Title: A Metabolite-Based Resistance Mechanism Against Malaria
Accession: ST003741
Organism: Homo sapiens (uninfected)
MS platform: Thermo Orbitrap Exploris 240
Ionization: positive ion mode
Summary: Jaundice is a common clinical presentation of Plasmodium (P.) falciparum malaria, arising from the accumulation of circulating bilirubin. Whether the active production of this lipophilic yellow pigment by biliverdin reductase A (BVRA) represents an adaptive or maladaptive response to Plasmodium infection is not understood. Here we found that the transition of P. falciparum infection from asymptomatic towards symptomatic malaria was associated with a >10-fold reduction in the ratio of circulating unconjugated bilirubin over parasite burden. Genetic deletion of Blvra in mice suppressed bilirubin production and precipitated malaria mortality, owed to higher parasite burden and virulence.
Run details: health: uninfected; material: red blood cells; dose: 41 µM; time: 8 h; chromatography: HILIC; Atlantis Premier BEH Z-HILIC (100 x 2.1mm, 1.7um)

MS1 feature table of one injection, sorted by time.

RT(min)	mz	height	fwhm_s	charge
8.46	216.914	7.9e4	4	-
8.46	436.687	7.1e4	4	-
8.47	392.795	6.0e5	4	-
8.47	460.782	5.2e5	4	-
8.47	390.798	4.8e5	4	-
8.47	596.757	3.7e5	4	-
8.47	528.770	3.7e5	5	-
8.47	458.785	3.6e5	4	-
8.47	526.773	3.5e5	4	-
8.47	266.849	3.3e5	4	-
8.47	462.779	2.9e5	4	-
8.47	394.792	2.8e5	4	-
8.47	518.741	2.8e5	4	-
8.47	336.834	2.6e5	4	-
8.47	472.808	2.6e5	5	-
8.47	530.767	2.6e5	3	-
8.47	586.728	2.6e5	4	-
8.47	594.760	2.5e5	4	-
8.47	662.747	2.2e5	4	-
8.47	150.932	2.1e5	7	-
8.47	732.732	2.0e5	4	-
8.47	121.974	1.8e5	6	-
8.47	520.738	1.5e5	4	-
8.47	598.754	1.3e5	4	-
8.47	232.896	1.2e5	6	-
8.47	443.334	9.3e4	14	-
8.47	341.266	8.8e4	15	-
8.47	798.722	8.6e4	4	-
8.47	399.307	7.9e4	12	-
8.47	299.183	7.4e4	4	-
8.47	182.090	6.7e4	4	-
8.49	536.801	6.6e5	4	-
8.49	538.798	6.1e5	5	-
8.49	604.789	4.8e5	4	-
8.49	315.096	4.0e5	3	-
8.49	404.821	3.7e5	5	-
8.49	606.786	3.4e5	5	-
8.49	105.042	3.3e5	10	-
8.49	672.776	3.3e5	5	-
8.49	674.773	2.9e5	5	-
8.49	664.744	2.7e5	4	-
8.49	740.763	2.5e5	4	-
8.49	414.850	2.5e5	5	-
8.49	346.862	2.5e5	5	-
8.49	540.795	1.9e5	4	-
8.49	482.837	1.8e5	5	-
8.49	730.735	1.6e5	4	-
8.49	608.783	1.2e5	5	-
8.49	676.770	1.2e5	4	-
8.49	808.750	1.1e5	5	-
8.49	734.728	1.0e5	4	-
8.49	278.875	8.1e4	6	-
8.50	682.805	5.2e5	6	1
8.50	750.792	3.2e5	6	-
8.50	752.789	3.0e5	5	-
8.50	742.760	2.2e5	5	-
8.50	818.780	2.0e5	6	-
8.50	810.747	1.4e5	5	-
8.50	550.824	1.4e5	6	-
8.50	270.977	9.4e4	6	-
8.50	686.799	9.1e4	5	-
8.50	886.766	8.9e4	6	-
8.50	618.811	8.3e4	6	-
8.50	267.978	7.9e4	6	-
8.50	82.026	7.8e4	8	-
8.50	166.086	7.8e4	9	-
8.50	61.874	6.9e4	4	-
8.52	760.821	5.1e5	7	1
8.52	828.808	3.0e5	7	1
8.52	132.003	1.9e5	8	-
8.52	820.776	1.3e5	5	-
8.52	135.003	9.7e4	7	-
8.52	888.764	9.0e4	6	-
8.52	65.013	7.1e4	10	-
8.53	770.849	6.3e5	6	1
8.53	838.836	3.4e5	6	1
8.53	896.795	1.4e5	6	-
8.53	62.988	9.7e4	5	-
8.53	765.834	8.5e4	6	-
8.53	306.894	7.3e4	18	-
8.53	799.828	7.1e4	6	1
8.53	863.801	6.8e4	6	-
8.55	226.957	4.9e5	6	-
8.55	158.968	8.3e4	6	-
8.55	867.815	7.8e4	7	1
8.55	130.086	7.4e4	114	-
8.55	485.866	6.9e4	12	-
8.56	64.017	1.6e5	10	-
8.56	310.912	8.0e4	17	-
8.56	389.250	7.1e4	17	-
8.56	393.209	6.9e4	11	-
8.58	242.925	3.3e5	18	-
8.58	305.156	1.7e5	16	-
8.58	90.978	1.0e5	5	-
8.58	349.183	7.1e4	14	-
8.59	261.130	4.9e5	18	-
8.59	331.209	8.6e4	22	-
8.61	273.167	1.1e5	11	-
8.62	250.041	6.3e5	7	1
8.62	217.104	4.6e5	19	1
